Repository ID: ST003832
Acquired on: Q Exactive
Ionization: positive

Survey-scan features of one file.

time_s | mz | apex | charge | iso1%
513 | 229.082 | 1.8e5 | - | -
513 | 164.055 | 1.8e5 | - | -
513 | 264.088 | 1.7e5 | - | -
513 | 79.228 | 1.7e5 | - | -
513 | 258.044 | 1.6e5 | - | -
513 | 189.051 | 1.5e5 | - | -
513 | 261.060 | 1.5e5 | - | -
513 | 213.094 | 1.4e5 | - | -
513 | 180.050 | 1.4e5 | - | -
513 | 464.082 | 1.4e5 | - | -
513 | 118.050 | 1.3e5 | - | -
513 | 361.087 | 1.3e5 | - | -
513 | 305.097 | 1.3e5 | - | -
513 | 79.450 | 1.2e5 | - | -
513 | 220.081 | 1.2e5 | - | -
513 | 194.102 | 1.2e5 | - | -
513 | 307.066 | 1.2e5 | - | -
513 | 342.120 | 1.1e5 | - | -
513 | 328.113 | 1.0e5 | - | -
513 | 316.063 | 9.5e4 | - | -
513 | 245.046 | 9.3e4 | - | -
513 | 656.068 | 8.6e4 | - | -
513 | 353.099 | 8.5e4 | - | -
513 | 197.044 | 8.5e4 | - | -
513 | 171.040 | 8.0e4 | - | -
513 | 350.090 | 7.8e4 | - | -
513 | 72.044 | 7.4e4 | - | -
513 | 228.123 | 7.4e4 | - | -
513 | 218.066 | 7.0e4 | - | -
513 | 170.045 | 6.5e4 | - | -
513 | 373.208 | 6.4e4 | - | -
513 | 170.118 | 5.3e4 | - | -
514 | 501.053 | 4.7e5 | - | -
514 | 239.139 | 4.7e5 | 1 | 18
514 | 177.043 | 4.6e5 | - | -
514 | 497.059 | 4.4e5 | - | -
514 | 391.052 | 3.6e5 | - | -
514 | 442.059 | 3.2e5 | - | -
514 | 287.043 | 2.6e5 | - | -
514 | 283.049 | 2.5e5 | - | -
514 | 113.035 | 2.4e5 | - | -
514 | 375.198 | 2.4e5 | - | -
514 | 658.065 | 2.0e5 | - | -
514 | 111.008 | 2.0e5 | - | -
514 | 382.134 | 1.9e5 | - | -
514 | 450.047 | 1.9e5 | - | -
514 | 662.060 | 1.8e5 | - | -
514 | 292.102 | 1.8e5 | - | -
514 | 395.047 | 1.6e5 | - | -
514 | 181.038 | 1.5e5 | - | -
514 | 159.040 | 1.5e5 | - | -
514 | 613.152 | 1.5e5 | - | -
514 | 605.061 | 1.5e5 | - | -
514 | 344.040 | 1.5e5 | - | -
514 | 552.058 | 1.5e5 | - | -
514 | 554.055 | 1.4e5 | - | -
514 | 189.985 | 1.4e5 | - | -
514 | 79.007 | 1.3e5 | - | -
514 | 144.066 | 1.2e5 | - | -
514 | 415.120 | 1.2e5 | - | -
514 | 161.092 | 1.0e5 | - | -
514 | 550.062 | 7.7e4 | - | -
514 | 238.092 | 6.6e4 | - | -
514 | 112.039 | 6.5e4 | - | -
516 | 124.073 | 4.8e5 | - | -
516 | 707.074 | 4.6e5 | - | -
516 | 132.060 | 4.4e5 | - | -
516 | 180.087 | 4.2e5 | - | -
516 | 285.046 | 4.1e5 | - | -
516 | 503.050 | 3.0e5 | - | -
516 | 194.085 | 2.9e5 | - | -
516 | 393.049 | 2.8e5 | - | -
516 | 311.108 | 2.8e5 | - | -
516 | 721.054 | 2.5e5 | - | -
516 | 270.021 | 2.3e5 | - | -
516 | 367.097 | 2.2e5 | - | -
516 | 660.062 | 1.9e5 | - | -
516 | 495.062 | 1.7e5 | - | -
516 | 607.058 | 1.5e5 | - | -
516 | 289.041 | 1.2e5 | - | -
516 | 121.063 | 9.5e4 | - | -
516 | 317.181 | 9.1e4 | - | -
516 | 204.098 | 8.1e4 | - | -
516 | 212.013 | 7.8e4 | - | -
516 | 178.159 | 6.7e4 | - | -
517 | 167.045 | 4.5e5 | - | -
517 | 310.124 | 4.3e5 | - | -
517 | 412.116 | 3.8e5 | - | -
517 | 410.073 | 3.5e5 | - | -
517 | 117.114 | 3.2e5 | - | -
517 | 157.074 | 3.2e5 | - | -
517 | 332.146 | 2.9e5 | - | -
517 | 276.195 | 2.5e5 | - | -
517 | 153.090 | 2.0e5 | - | -
517 | 167.092 | 1.9e5 | - | -
517 | 315.134 | 1.8e5 | - | -
517 | 224.128 | 1.7e5 | - | -
517 | 316.118 | 1.3e5 | - | -
517 | 205.070 | 1.3e5 | - | -
517 | 144.048 | 1.0e5 | - | -
